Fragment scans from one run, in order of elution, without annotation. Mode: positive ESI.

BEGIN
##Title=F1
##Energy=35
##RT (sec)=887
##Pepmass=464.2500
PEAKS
447.293: 1000, 315.091: 422,
244.013: 285, 446.124: 106,
297.067: 61, 350.347: 48,
226.054: 32, 226.988: 30,
292.143: 28, 298.111: 19,
286.858: 17, 429.294: 17,
349.365: 14, 454.784: 13,
448.507: 12, 220.941: 10
END

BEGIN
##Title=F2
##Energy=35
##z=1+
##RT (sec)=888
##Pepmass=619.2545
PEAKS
485.961: 1000, 358.157: 546,
381.851: 424, 375.328: 249,
600.484: 234, 241.993: 172,
473.288: 172, 244.958: 164,
227.077: 151, 520.969: 150
END

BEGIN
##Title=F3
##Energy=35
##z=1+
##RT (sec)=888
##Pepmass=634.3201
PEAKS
485.371: 1000, 519.414: 574,
406.269: 366, 467.329: 293,
617.367: 243, 278.141: 189,
468.408: 168, 616.611: 148,
260.144: 134, 357.216: 130,
261.097: 83, 339.196: 82,
599.374: 80, 529.441: 62,
449.536: 45, 502.422: 45,
598.322: 38, 222.160: 29,
585.074: 27, 388.149: 26,
536.006: 25, 450.337: 20,
329.241: 18, 370.446: 16,
589.580: 15, 352.288: 15,
324.278: 14, 469.311: 13
END

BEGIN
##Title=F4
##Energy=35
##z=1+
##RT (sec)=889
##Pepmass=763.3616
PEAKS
745.445: 1000, 648.526: 550,
599.480: 373, 596.432: 259,
746.404: 246, 485.372: 242,
535.486: 235, 519.388: 203,
616.423: 192, 614.507: 186,
665.461: 149, 467.757: 141,
598.267: 123, 728.310: 122,
358.282: 97, 389.113: 93,
450.437: 74, 357.399: 73,
370.436: 72, 699.067: 60,
540.296: 60, 579.425: 53,
468.567: 49, 578.523: 48,
555.615: 45, 727.326: 42,
710.247: 40, 473.356: 36
END

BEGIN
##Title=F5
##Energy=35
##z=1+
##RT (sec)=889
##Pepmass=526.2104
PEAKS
282.181: 1000, 411.253: 790,
509.339: 455, 380.258: 134,
394.144: 76, 398.301: 59,
467.400: 52, 465.290: 48,
267.033: 47, 508.276: 44,
352.173: 40, 347.211: 36,
436.240: 34, 293.180: 27,
481.301: 26, 510.313: 18,
480.296: 17, 203.238: 16,
378.422: 14, 286.190: 14,
283.183: 13, 247.027: 11,
365.107: 11, 234.089: 10
END

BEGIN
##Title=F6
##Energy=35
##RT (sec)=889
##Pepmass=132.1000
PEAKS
86.008: 1000
END

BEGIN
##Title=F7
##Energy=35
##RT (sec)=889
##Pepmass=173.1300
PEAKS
131.826: 1000, 126.992: 244,
155.188: 141, 142.956: 86,
163.182: 54, 152.907: 48,
116.071: 39, 129.882: 34,
99.127: 22
END

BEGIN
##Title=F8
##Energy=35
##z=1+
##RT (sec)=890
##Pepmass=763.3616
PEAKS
745.392: 1000, 616.418: 297,
596.469: 292, 485.432: 285,
535.317: 274, 519.360: 235,
599.470: 227, 648.564: 212,
665.353: 180, 468.450: 154,
746.340: 139, 614.357: 110,
467.693: 99, 598.434: 99,
388.075: 92, 244.902: 83,
389.402: 78, 278.143: 72,
647.839: 71, 358.124: 59,
439.378: 42, 450.382: 35,
390.269: 32, 579.581: 32,
406.308: 30, 727.723: 30,
728.438: 30, 581.420: 29
END

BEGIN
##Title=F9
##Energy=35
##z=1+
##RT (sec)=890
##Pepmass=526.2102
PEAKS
411.322: 1000, 282.242: 833,
509.377: 586, 380.125: 128,
508.496: 95, 467.194: 81,
481.112: 69, 398.268: 64,
394.328: 48, 347.101: 38,
365.329: 37, 265.153: 36,
436.401: 35, 267.152: 34,
286.226: 33, 379.315: 27,
352.275: 26, 283.243: 22,
393.439: 21, 293.099: 11
END

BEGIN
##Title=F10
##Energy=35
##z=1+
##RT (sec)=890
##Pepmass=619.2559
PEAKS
486.163: 1000, 262.221: 462,
601.314: 424, 358.112: 278,
375.144: 232, 602.395: 222,
245.070: 198, 469.030: 152,
244.204: 91, 242.032: 87,
468.065: 82, 487.118: 67,
472.430: 66, 402.058: 65,
515.225: 64, 531.638: 62,
459.190: 52, 570.075: 41,
521.042: 39, 451.298: 38,
454.064: 35, 270.941: 32,
353.284: 31, 374.080: 27,
488.204: 26, 405.427: 25,
549.899: 25, 477.377: 22
END

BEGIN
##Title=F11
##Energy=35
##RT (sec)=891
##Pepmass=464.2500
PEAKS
447.275: 1000, 315.101: 319,
244.115: 229, 446.102: 135,
297.097: 65, 350.333: 39,
292.122: 38, 227.090: 35,
375.348: 32, 226.014: 23,
454.870: 17, 448.371: 16,
429.239: 13, 418.188: 13
END

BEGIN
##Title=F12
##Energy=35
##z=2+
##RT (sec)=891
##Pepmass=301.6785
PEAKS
292.907: 1000, 471.405: 453,
278.540: 138, 284.010: 102,
375.230: 63, 261.069: 33,
270.084: 27, 294.032: 26,
228.247: 25, 275.193: 24,
132.092: 21, 176.151: 15,
585.348: 13, 342.131: 12,
258.203: 11, 295.591: 11,
252.546: 10, 279.312: 10
END

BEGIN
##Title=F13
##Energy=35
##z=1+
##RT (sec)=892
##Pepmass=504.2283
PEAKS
358.143: 1000, 260.222: 519,
486.287: 333, 245.110: 257,
147.080: 154, 468.191: 60,
469.293: 56, 329.882: 54,
487.240: 35, 217.109: 33,
243.058: 29, 242.190: 24,
313.188: 21, 340.230: 11
END

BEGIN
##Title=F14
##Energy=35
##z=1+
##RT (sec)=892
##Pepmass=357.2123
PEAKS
244.123: 1000, 211.025: 432,
146.985: 192, 183.019: 107,
340.203: 93, 130.035: 69,
339.164: 30, 259.051: 18,
348.064: 15
END

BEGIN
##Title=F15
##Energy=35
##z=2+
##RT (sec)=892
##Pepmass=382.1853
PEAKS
373.263: 1000, 535.377: 705,
406.246: 247, 616.344: 224,
229.066: 218, 201.137: 170,
340.085: 153, 596.390: 146,
389.305: 73, 364.916: 64,
364.114: 63, 278.132: 60,
326.164: 56, 148.016: 49,
598.383: 43, 359.420: 42,
312.160: 40, 468.261: 37,
536.442: 35, 599.427: 35,
358.397: 29, 375.651: 29,
150.021: 24, 617.436: 19,
355.783: 19, 294.771: 18,
374.368: 14, 485.350: 14
END

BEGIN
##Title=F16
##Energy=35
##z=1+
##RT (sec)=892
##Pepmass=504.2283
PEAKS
358.062: 1000, 260.161: 821,
359.073: 535, 486.221: 357,
244.926: 310, 487.185: 291,
261.224: 242, 147.051: 198,
469.253: 106, 246.155: 105,
243.052: 60, 470.276: 57,
330.250: 57, 468.333: 44,
147.947: 26, 331.134: 24,
488.117: 19, 217.177: 17,
242.055: 16, 496.104: 13,
472.955: 13, 313.061: 13,
341.278: 12
END

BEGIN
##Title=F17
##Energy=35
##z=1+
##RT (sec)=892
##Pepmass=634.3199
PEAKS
485.354: 1000, 486.445: 978,
520.484: 534, 519.474: 521,
617.248: 500, 278.147: 375,
467.465: 338, 468.300: 332,
260.072: 314, 618.405: 296,
407.223: 260, 406.351: 245,
357.244: 243, 599.462: 230,
261.108: 190, 600.334: 182,
279.175: 155, 469.386: 147,
358.159: 107, 389.331: 92,
586.085: 91, 529.339: 68,
258.219: 63, 425.223: 56,
530.409: 54, 373.836: 53,
343.940: 52, 339.198: 45
END

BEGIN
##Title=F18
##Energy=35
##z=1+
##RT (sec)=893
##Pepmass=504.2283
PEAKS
358.066: 1000, 260.134: 670,
486.262: 363, 245.066: 320,
147.022: 145, 468.152: 81,
469.223: 63, 330.015: 53,
243.135: 36, 487.304: 33,
340.219: 23, 242.134: 19,
313.221: 15, 217.025: 15,
358.685: 13, 199.118: 10
END

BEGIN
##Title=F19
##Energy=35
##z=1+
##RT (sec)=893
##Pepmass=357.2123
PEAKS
244.124: 1000, 211.081: 422,
147.045: 195, 183.090: 120,
340.302: 92, 129.951: 87,
339.387: 29, 259.061: 21
END

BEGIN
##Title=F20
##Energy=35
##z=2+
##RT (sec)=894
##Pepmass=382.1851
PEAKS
373.288: 1000, 535.334: 685,
406.288: 269, 229.051: 248,
340.038: 195, 616.399: 175,
364.446: 149, 201.167: 142,
596.306: 102, 468.328: 74,
312.146: 67, 326.064: 60,
278.180: 57, 389.309: 55,
147.922: 50, 358.157: 47,
599.493: 37, 371.185: 27,
536.242: 24, 617.389: 21,
374.613: 19, 485.446: 18,
407.208: 17, 597.330: 16,
578.325: 15, 499.036: 13,
517.251: 12, 279.261: 11
END

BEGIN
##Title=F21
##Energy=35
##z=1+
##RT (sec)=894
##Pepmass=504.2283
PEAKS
359.116: 1000, 260.170: 806,
358.111: 729, 487.225: 404,
261.209: 387, 245.010: 272,
246.004: 203, 486.193: 202,
147.045: 196, 469.230: 108,
470.258: 90, 329.847: 70,
243.136: 60, 488.229: 59,
496.775: 54, 148.091: 46,
244.264: 45, 331.227: 45,
468.342: 42, 409.135: 41,
388.962: 28, 341.170: 24,
216.969: 23, 314.348: 20,
460.517: 18, 407.115: 18,
313.307: 17, 449.448: 15
END

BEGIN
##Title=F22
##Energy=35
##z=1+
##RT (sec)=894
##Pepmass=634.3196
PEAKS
486.408: 1000, 485.366: 782,
520.383: 640, 468.417: 370,
617.519: 293, 618.421: 290,
278.198: 267, 519.655: 209,
599.289: 201, 406.343: 191,
358.169: 177, 357.059: 135,
616.676: 131, 195.177: 92,
279.057: 91, 407.343: 85,
382.145: 83, 469.404: 80,
450.533: 73, 600.339: 73,
339.738: 71, 259.960: 64,
261.039: 58, 504.069: 54,
467.281: 53, 353.149: 50,
214.059: 48, 228.937: 41
END

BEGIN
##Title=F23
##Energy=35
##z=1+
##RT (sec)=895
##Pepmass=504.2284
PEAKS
358.032: 1000, 260.214: 784,
486.192: 437, 245.014: 358,
147.051: 133, 329.836: 112,
468.298: 81, 469.297: 61,
487.234: 60, 243.170: 50,
340.123: 43, 313.066: 36,
242.077: 23, 389.135: 16
END

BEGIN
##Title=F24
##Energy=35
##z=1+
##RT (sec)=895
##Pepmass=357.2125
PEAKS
244.194: 1000, 211.022: 369,
147.036: 187, 183.122: 104,
340.277: 73, 129.864: 53,
339.377: 23, 227.100: 10,
229.217: 10
END

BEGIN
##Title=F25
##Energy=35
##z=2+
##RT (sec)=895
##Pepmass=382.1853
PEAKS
373.236: 1000, 535.276: 777,
616.325: 267, 229.044: 256,
406.351: 241, 340.126: 214,
201.063: 161, 364.447: 151,
596.424: 135, 312.189: 101,
389.330: 69, 148.010: 55,
468.243: 51, 326.138: 48,
348.996: 42, 358.264: 40,
517.387: 33, 519.480: 29,
599.325: 28, 485.427: 28,
278.216: 28, 617.271: 27,
365.500: 26, 294.615: 25,
359.333: 23, 536.452: 19,
374.322: 17, 279.173: 17
END

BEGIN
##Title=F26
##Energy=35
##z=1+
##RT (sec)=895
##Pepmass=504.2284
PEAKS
359.184: 1000, 260.254: 972,
261.210: 770, 246.129: 649,
358.211: 610, 245.090: 441,
487.266: 411, 469.326: 189,
314.253: 183, 242.815: 69,
409.377: 68, 243.863: 68,
484.799: 64, 436.429: 63,
146.930: 62, 330.883: 60,
357.170: 52, 431.860: 48,
488.355: 44, 452.018: 37,
486.218: 36, 468.190: 32,
447.209: 31, 415.335: 31,
375.904: 27, 470.452: 26,
375.104: 14
END

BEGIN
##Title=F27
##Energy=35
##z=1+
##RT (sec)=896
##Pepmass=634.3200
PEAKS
486.020: 1000, 617.491: 942,
520.406: 690, 585.965: 400,
278.257: 359, 485.200: 272,
519.699: 252, 357.306: 219,
276.822: 195, 511.387: 185,
366.447: 163, 261.269: 156,
279.016: 152, 371.266: 150,
352.672: 130, 503.473: 129,
504.461: 126, 339.213: 123,
618.571: 116, 599.440: 113,
467.719: 110, 406.435: 104,
469.250: 101, 468.496: 96,
547.276: 73, 334.169: 56,
358.365: 41
END

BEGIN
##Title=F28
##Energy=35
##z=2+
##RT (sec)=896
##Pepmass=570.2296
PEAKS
521.516: 1000, 512.754: 152,
561.514: 105, 486.933: 63,
455.445: 44, 552.334: 31,
903.477: 28, 403.528: 26,
495.673: 22, 553.506: 21,
447.136: 21, 534.185: 21,
452.367: 19, 503.740: 17,
772.576: 16, 857.706: 11
END

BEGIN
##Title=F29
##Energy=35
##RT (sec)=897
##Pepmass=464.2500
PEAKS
447.363: 1000, 315.129: 270,
244.109: 191, 446.188: 161,
350.275: 57, 225.925: 41,
227.059: 30, 406.215: 22,
448.350: 20, 348.833: 20,
428.131: 15, 202.155: 14,
292.335: 13, 209.219: 12
END

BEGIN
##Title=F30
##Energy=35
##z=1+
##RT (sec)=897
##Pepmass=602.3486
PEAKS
585.418: 1000, 471.200: 615,
584.419: 569, 244.077: 497,
454.336: 468, 325.268: 384,
453.309: 353, 586.434: 261,
489.310: 230, 343.209: 225,
375.222: 219, 411.267: 186,
567.440: 182, 226.114: 177,
426.164: 169, 566.593: 169,
408.423: 151, 358.198: 145,
435.885: 141, 357.163: 140,
472.376: 135, 456.318: 131,
437.403: 125, 326.082: 121,
474.240: 116, 425.091: 115,
443.248: 110, 490.259: 103
END

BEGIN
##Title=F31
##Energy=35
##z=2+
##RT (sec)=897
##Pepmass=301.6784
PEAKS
293.222: 1000, 292.607: 840,
471.325: 718, 278.665: 182,
284.161: 146, 375.332: 94,
283.530: 68, 131.943: 66,
228.332: 57, 261.121: 50,
342.178: 47, 270.394: 42,
275.073: 37, 269.719: 31,
243.113: 29, 585.338: 29,
255.860: 29, 454.423: 18,
472.376: 16, 436.431: 13,
176.081: 12
END

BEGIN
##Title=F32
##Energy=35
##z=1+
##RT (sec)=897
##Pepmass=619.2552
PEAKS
486.266: 1000, 262.146: 459,
358.161: 416, 468.189: 336,
600.911: 319, 375.232: 306,
244.941: 296, 569.945: 178,
469.278: 178, 602.397: 160,
538.960: 145, 583.817: 125,
528.698: 109, 487.276: 108,
472.192: 95, 356.116: 84,
340.383: 83, 330.096: 81,
473.215: 73, 610.452: 63,
596.543: 53, 529.353: 53,
601.695: 53, 242.088: 51,
591.039: 51, 501.973: 47,
471.273: 45, 561.815: 44
END

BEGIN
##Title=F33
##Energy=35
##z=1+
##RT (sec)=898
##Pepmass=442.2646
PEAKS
230.086: 1000, 213.106: 53,
433.525: 22, 428.837: 11,
414.936: 10
END

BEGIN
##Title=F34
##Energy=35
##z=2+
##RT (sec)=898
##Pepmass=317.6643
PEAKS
406.319: 1000, 228.973: 462,
308.937: 266, 201.162: 257,
294.722: 135, 485.360: 123,
261.643: 30, 300.114: 28,
281.069: 26, 295.334: 23,
149.974: 22, 467.451: 22,
270.653: 16, 260.247: 16,
529.389: 15, 389.348: 13,
278.170: 12, 285.391: 12,
199.178: 11, 299.088: 10
END

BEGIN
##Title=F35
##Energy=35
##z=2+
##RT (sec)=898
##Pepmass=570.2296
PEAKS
521.453: 1000, 512.568: 157,
561.392: 81, 486.860: 53,
552.259: 33, 452.488: 32,
447.072: 31, 403.523: 30,
496.091: 28, 504.804: 26,
805.987: 23, 455.193: 22,
442.454: 19, 553.213: 17,
488.913: 17, 513.305: 13,
904.527: 13, 903.734: 13,
482.993: 11, 534.198: 11,
766.523: 11, 505.497: 10
END

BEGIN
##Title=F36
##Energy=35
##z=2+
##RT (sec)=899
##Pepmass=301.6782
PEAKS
293.279: 1000, 471.300: 922,
292.663: 839, 278.588: 235,
284.098: 177, 375.209: 130,
132.048: 74, 283.470: 45,
325.389: 43, 261.157: 39,
585.358: 37, 252.343: 34,
228.171: 33, 453.403: 33,
342.349: 25, 243.117: 22,
338.142: 22, 236.038: 21,
279.295: 21, 269.986: 20,
275.083: 20, 284.922: 17,
437.175: 11, 295.272: 11,
176.045: 11, 319.258: 11,
454.215: 11
END

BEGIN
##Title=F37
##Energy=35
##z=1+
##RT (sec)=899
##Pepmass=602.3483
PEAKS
585.572: 1000, 471.272: 663,
584.738: 533, 244.153: 440,
453.343: 438, 586.414: 369,
343.291: 366, 325.245: 291,
409.361: 284, 454.342: 271,
375.195: 240, 436.394: 218,
567.325: 206, 358.105: 184,
408.346: 170, 344.106: 167,
226.145: 155, 504.943: 153,
451.519: 143, 198.062: 140,
566.576: 138, 556.402: 136,
426.321: 120, 558.444: 114,
411.218: 113, 425.474: 111,
391.812: 107, 227.225: 106
END

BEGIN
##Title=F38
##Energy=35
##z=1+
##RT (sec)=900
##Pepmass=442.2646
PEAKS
230.177: 1000, 213.080: 32
END

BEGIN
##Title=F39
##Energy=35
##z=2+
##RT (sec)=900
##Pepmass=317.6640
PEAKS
406.345: 1000, 228.971: 609,
308.897: 292, 200.999: 243,
294.762: 191, 485.427: 132,
270.736: 46, 281.073: 39,
252.948: 27, 150.059: 26,
407.219: 21, 299.253: 14,
357.205: 14, 309.872: 13,
183.217: 12, 529.237: 12,
503.483: 10
END

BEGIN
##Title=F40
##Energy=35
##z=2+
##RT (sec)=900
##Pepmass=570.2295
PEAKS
521.484: 1000, 561.569: 115,
513.000: 82, 512.305: 64,
452.304: 61, 455.439: 32,
403.355: 30, 446.858: 27,
495.759: 24, 487.108: 24,
903.593: 23, 553.380: 19,
473.558: 18, 552.281: 17,
451.189: 17, 773.536: 16,
772.652: 15, 472.268: 14,
496.575: 13, 437.949: 11,
509.972: 11, 438.963: 11,
534.768: 11, 270.068: 10,
504.298: 10
END

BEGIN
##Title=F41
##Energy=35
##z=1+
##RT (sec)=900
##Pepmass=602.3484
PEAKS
585.441: 1000, 471.264: 489,
454.292: 482, 584.431: 455,
453.277: 448, 244.090: 423,
375.153: 326, 489.340: 289,
343.134: 234, 325.326: 204,
586.505: 188, 567.457: 179,
474.227: 176, 436.392: 168,
342.251: 144, 566.509: 139,
226.136: 135, 357.247: 134,
358.112: 131, 457.105: 119,
326.220: 117, 568.419: 114,
439.082: 110, 339.315: 106,
443.414: 97, 408.331: 91,
437.424: 91, 556.418: 86
END

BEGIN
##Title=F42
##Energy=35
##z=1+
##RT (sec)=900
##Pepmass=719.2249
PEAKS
621.299: 1000, 474.256: 554,
622.319: 326, 572.080: 208,
701.494: 188, 346.163: 172,
684.310: 140, 475.370: 118,
603.421: 109, 702.321: 88,
528.165: 82, 685.425: 79,
444.217: 76, 443.207: 70,
276.221: 69, 604.262: 65,
568.242: 47, 605.279: 40,
672.027: 40, 646.348: 34,
687.136: 33, 588.287: 30,
587.300: 29, 458.155: 28,
600.142: 25, 345.132: 25,
575.393: 23, 573.066: 22
END

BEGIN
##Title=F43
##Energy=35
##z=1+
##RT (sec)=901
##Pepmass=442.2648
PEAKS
230.157: 1000, 213.039: 54
END

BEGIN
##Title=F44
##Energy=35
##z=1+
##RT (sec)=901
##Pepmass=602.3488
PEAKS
585.481: 1000, 471.423: 880,
244.164: 682, 453.301: 665,
584.421: 661, 454.334: 509,
436.375: 494, 474.229: 389,
325.250: 346, 357.314: 332,
375.306: 328, 567.504: 312,
343.315: 295, 489.402: 268,
426.267: 260, 566.584: 238,
457.311: 193, 443.404: 188,
243.272: 152, 407.355: 141,
309.217: 137, 512.468: 136,
439.280: 132, 408.277: 128,
226.106: 127, 291.302: 125,
339.077: 125, 504.440: 116
END

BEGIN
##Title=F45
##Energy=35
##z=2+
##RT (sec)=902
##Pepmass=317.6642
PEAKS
406.304: 1000, 229.015: 541,
308.881: 240, 201.024: 198,
294.711: 136, 485.451: 121,
270.864: 27, 529.337: 27,
150.022: 26, 280.973: 22,
389.320: 21, 299.643: 19,
285.713: 18, 467.364: 15,
278.111: 12
END

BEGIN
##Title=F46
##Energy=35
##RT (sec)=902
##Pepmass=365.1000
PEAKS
305.082: 1000, 347.204: 905,
202.899: 234, 302.118: 134,
348.173: 86, 231.275: 65,
275.225: 62, 245.132: 58,
236.140: 46, 231.963: 41,
335.235: 35, 253.102: 24,
306.366: 24, 323.909: 20,
185.058: 15, 339.835: 14
END

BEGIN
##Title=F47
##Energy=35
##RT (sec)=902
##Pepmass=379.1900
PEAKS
362.310: 1000, 361.247: 375,
169.047: 317, 152.041: 164,
344.252: 162, 150.919: 147,
330.372: 96, 343.119: 94,
233.220: 78, 251.156: 48,
317.042: 43, 288.968: 35,
292.071: 24, 329.766: 24,
247.923: 24, 274.324: 23,
356.433: 22, 341.102: 21,
259.003: 20, 299.038: 16,
266.059: 16, 334.382: 15,
231.275: 14, 295.340: 14,
282.129: 13, 363.221: 13,
198.978: 12, 287.060: 12
END

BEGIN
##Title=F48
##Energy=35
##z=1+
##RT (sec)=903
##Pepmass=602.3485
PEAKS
585.428: 1000, 471.304: 546,
584.358: 446, 453.272: 428,
244.125: 408, 375.287: 364,
454.232: 349, 426.296: 204,
436.306: 199, 343.180: 184,
567.334: 175, 243.099: 174,
297.275: 173, 474.311: 172,
226.102: 167, 556.461: 147,
325.254: 147, 566.342: 140,
357.240: 126, 456.293: 123,
489.446: 119, 443.526: 105,
425.210: 91, 411.233: 87,
338.713: 80, 261.145: 79,
408.429: 78, 342.230: 78
END

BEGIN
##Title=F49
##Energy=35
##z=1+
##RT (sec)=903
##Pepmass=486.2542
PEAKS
373.180: 1000, 258.094: 971,
259.093: 591, 276.230: 394,
468.325: 218, 339.288: 218,
241.087: 214, 371.289: 194,
469.387: 140, 211.118: 106,
355.273: 59, 226.140: 43,
195.098: 37, 383.251: 37,
357.367: 30, 321.254: 29,
451.302: 22, 440.288: 22,
437.335: 20, 337.152: 17,
223.168: 16, 212.102: 15,
183.139: 15, 448.145: 14,
245.138: 14, 401.257: 13,
354.087: 13, 366.110: 13
END

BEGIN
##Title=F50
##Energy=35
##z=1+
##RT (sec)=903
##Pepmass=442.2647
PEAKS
230.098: 1000, 231.145: 676,
213.146: 55, 397.340: 32,
394.318: 32, 214.032: 31,
235.037: 27, 425.234: 27,
431.144: 25, 384.926: 21,
400.414: 18, 228.234: 18,
432.062: 13, 405.406: 13,
403.454: 12
END

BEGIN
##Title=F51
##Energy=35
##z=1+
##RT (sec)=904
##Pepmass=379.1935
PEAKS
362.358: 1000, 361.366: 681,
169.056: 446, 151.077: 120,
370.912: 112, 152.028: 107,
344.211: 92, 343.357: 78,
165.175: 62, 233.183: 49,
334.024: 46, 359.082: 46,
317.177: 23, 341.011: 23,
232.172: 19, 274.933: 14,
258.880: 14
END

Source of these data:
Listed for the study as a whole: food metagenome, blank sample
Instrument: LTQ-FT (Thermo Fisher Scientific)
Sample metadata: food: Cheeses (processed); organism: food metagenome
Project: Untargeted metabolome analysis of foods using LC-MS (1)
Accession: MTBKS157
